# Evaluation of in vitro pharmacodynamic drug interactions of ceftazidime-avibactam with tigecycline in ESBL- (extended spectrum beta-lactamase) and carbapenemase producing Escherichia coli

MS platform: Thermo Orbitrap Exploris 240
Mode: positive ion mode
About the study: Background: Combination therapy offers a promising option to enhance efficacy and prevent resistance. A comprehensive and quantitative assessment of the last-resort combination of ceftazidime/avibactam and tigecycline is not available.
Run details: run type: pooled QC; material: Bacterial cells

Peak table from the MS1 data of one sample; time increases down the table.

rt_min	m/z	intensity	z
13.41	128.070	7.4e5	-
13.43	72.081	3.3e6	-
13.43	507.277	2.8e6	2
13.43	218.150	2.0e6	1
13.43	331.208	1.3e6	1
13.43	388.219	7.1e5	-
13.43	74.060	7.1e5	-
13.43	376.219	5.9e5	1
13.44	494.308	7.3e5	1
13.47	285.203	2.9e6	1
13.47	258.144	8.2e5	1
13.49	249.045	1.6e6	-
13.49	131.118	8.7e5	-
13.49	241.031	8.1e5	-
13.49	245.038	7.3e5	-
13.49	143.105	5.6e5	-
13.50	278.651	5.3e5	2
13.52	304.161	1.5e6	1
13.52	304.174	7.3e5	-
13.56	526.243	8.3e5	2
13.58	213.098	5.5e6	1
13.58	690.312	9.5e5	2
13.59	501.375	1.1e6	1
13.59	555.276	6.4e5	1
13.61	290.145	1.1e6	1
13.61	243.109	8.3e5	1
13.61	289.187	7.1e5	-
13.63	397.255	2.4e6	1
13.63	427.709	9.6e5	2
13.64	118.086	4.2e6	-
13.64	277.139	1.0e6	1
13.66	70.065	5.0e6	1
13.66	354.177	8.3e5	1
13.66	360.198	7.7e5	-
13.66	247.153	7.3e5	-
13.67	276.155	1.7e6	1
13.67	409.752	6.1e5	2
13.70	90.055	2.3e6	-
13.72	70.065	6.8e6	1
13.72	490.250	2.0e6	1
13.75	262.139	2.5e6	1
13.77	301.223	2.6e6	1
13.77	240.170	7.8e5	1
13.77	258.194	7.4e5	1
13.78	129.102	3.4e6	-
13.78	588.407	3.2e6	1
13.78	481.316	5.6e5	1
13.80	150.058	3.1e6	-
13.80	72.081	3.1e6	-
13.80	294.707	2.0e6	2
13.81	526.298	6.5e5	1
13.83	275.171	6.5e6	1
13.83	132.065	1.2e6	-
13.83	577.775	7.1e5	2
13.84	243.109	1.6e6	1
13.86	512.282	7.3e5	1
13.86	256.645	6.3e5	-
13.87	425.261	3.9e6	1
13.87	277.163	9.1e5	-
13.87	74.060	6.7e5	-
13.87	374.214	5.7e5	-
13.89	213.134	1.1e6	2
13.89	425.214	7.5e5	1
13.89	218.155	6.3e5	-
13.89	390.209	6.1e5	-
13.90	200.139	1.9e6	1
13.90	690.312	1.9e6	-
13.90	467.706	8.1e5	2
13.90	240.131	5.3e5	-
13.92	166.086	5.8e6	-
13.94	72.081	3.2e6	-
13.95	150.058	3.2e6	-
13.95	360.199	1.2e6	-
13.95	479.222	6.1e5	2
13.97	690.813	1.6e6	1
13.97	148.116	1.1e6	-
13.97	219.147	8.4e5	-
13.97	691.314	5.7e5	2
14.01	84.081	1.7e6	-
14.01	133.105	6.5e5	-
14.01	218.144	5.7e5	-
14.03	201.123	2.8e6	1
14.06	294.148	4.8e6	1
14.07	577.282	6.4e5	1
14.10	72.081	3.0e6	-
14.10	230.150	7.4e5	-
14.10	334.160	7.2e5	1
14.12	489.241	5.6e5	-
14.13	186.016	6.6e6	1
14.13	88.039	2.8e6	1
14.13	371.025	8.8e5	-
14.13	503.318	7.7e5	1
14.13	393.198	6.9e5	2
14.13	290.145	6.7e5	1
14.13	405.198	5.6e5	1
14.13	192.086	5.2e5	-
14.15	118.086	3.6e6	-
14.15	405.209	8.9e5	1
14.15	252.163	6.4e5	-
14.15	256.645	6.3e5	-
14.18	70.065	3.7e6	-
14.18	90.055	2.2e6	-
14.18	303.177	7.3e5	1
14.20	361.183	3.4e6	1
14.20	425.214	3.0e6	1
14.20	275.171	9.5e5	1
14.21	333.140	7.7e5	1
14.23	262.151	6.8e6	1
14.23	262.139	9.2e5	-
14.23	532.272	6.8e5	1
14.27	217.118	6.7e6	1
14.27	287.123	5.1e6	1
14.27	573.298	1.9e6	1
14.27	718.864	1.8e6	2
14.27	173.128	1.1e6	1
14.27	84.081	1.0e6	-
14.27	222.655	7.1e5	2
14.27	186.123	5.2e5	-
14.29	163.107	3.8e6	1
14.29	333.188	1.1e6	1
14.29	347.192	5.4e5	1
14.29	529.740	5.2e5	1
14.30	318.213	9.9e5	1
14.30	145.097	6.3e5	-
14.30	428.735	5.4e5	-
14.32	338.182	3.4e6	1
14.32	261.155	9.5e5	1
14.32	128.070	7.6e5	1
14.32	494.308	7.3e5	1
14.33	258.145	1.6e6	1
14.35	70.065	3.6e6	-
14.35	668.993	9.0e5	-
14.35	275.207	7.2e5	1
14.35	377.203	6.4e5	1
14.37	285.165	1.9e6	1
14.37	570.785	7.0e5	2
14.38	120.065	1.5e6	-
14.40	72.081	3.2e6	-
14.40	310.176	2.9e6	1
14.40	297.048	2.2e6	1
14.40	328.063	8.4e5	-
14.41	70.065	3.7e6	-
14.41	90.055	2.2e6	-
14.41	669.327	1.1e6	-
14.41	652.819	8.9e5	2
14.41	669.661	6.0e5	-
14.43	447.230	1.2e6	1
14.43	74.060	7.4e5	-
14.44	699.851	7.4e5	2
14.46	199.131	5.3e6	-
14.46	590.806	9.2e5	2
14.47	269.161	6.8e5	1
14.47	246.156	5.8e5	-
14.49	166.086	5.2e6	-
14.49	360.199	2.8e6	1
14.49	190.618	2.5e6	2
14.49	391.193	2.0e6	1
14.49	319.172	1.0e6	1
14.49	419.237	6.1e5	1
14.50	89.107	1.8e6	-
14.50	322.708	1.1e6	-
14.52	199.633	1.2e6	-
14.52	116.069	5.3e5	-
14.53	86.096	6.6e6	-
14.53	208.652	4.3e6	2
14.53	89.107	2.1e6	-
14.53	397.242	8.4e5	-
14.55	416.297	6.7e6	1
14.55	166.086	4.9e6	-
14.57	551.303	2.6e6	1
14.57	314.098	1.6e6	1
14.57	277.152	1.1e6	-
14.57	259.129	8.4e5	1
14.57	607.315	7.1e5	-
14.57	298.137	5.3e5	-
14.58	305.158	1.5e6	-
14.58	251.166	8.6e5	2
14.58	361.182	5.3e5	-
14.60	266.166	1.4e6	2
14.60	531.324	9.0e5	1
14.61	166.086	4.7e6	-
14.61	639.812	9.7e5	2
14.63	70.065	3.7e6	-
14.63	222.656	7.7e5	2
14.64	218.150	4.5e6	1
14.64	216.134	1.2e6	1
14.66	276.166	2.3e6	1
14.66	156.077	9.8e5	1
14.66	235.142	7.0e5	-
14.66	256.127	5.3e5	-
14.67	118.086	4.0e6	-
14.67	363.187	6.9e5	1
14.67	257.053	5.5e5	-
14.69	333.176	5.2e5	1
14.71	291.166	9.1e5	1
14.72	494.246	6.7e5	2
14.72	471.328	5.7e5	-
14.74	503.318	7.0e5	1
14.74	402.209	5.6e5	1
14.75	303.177	2.3e6	1
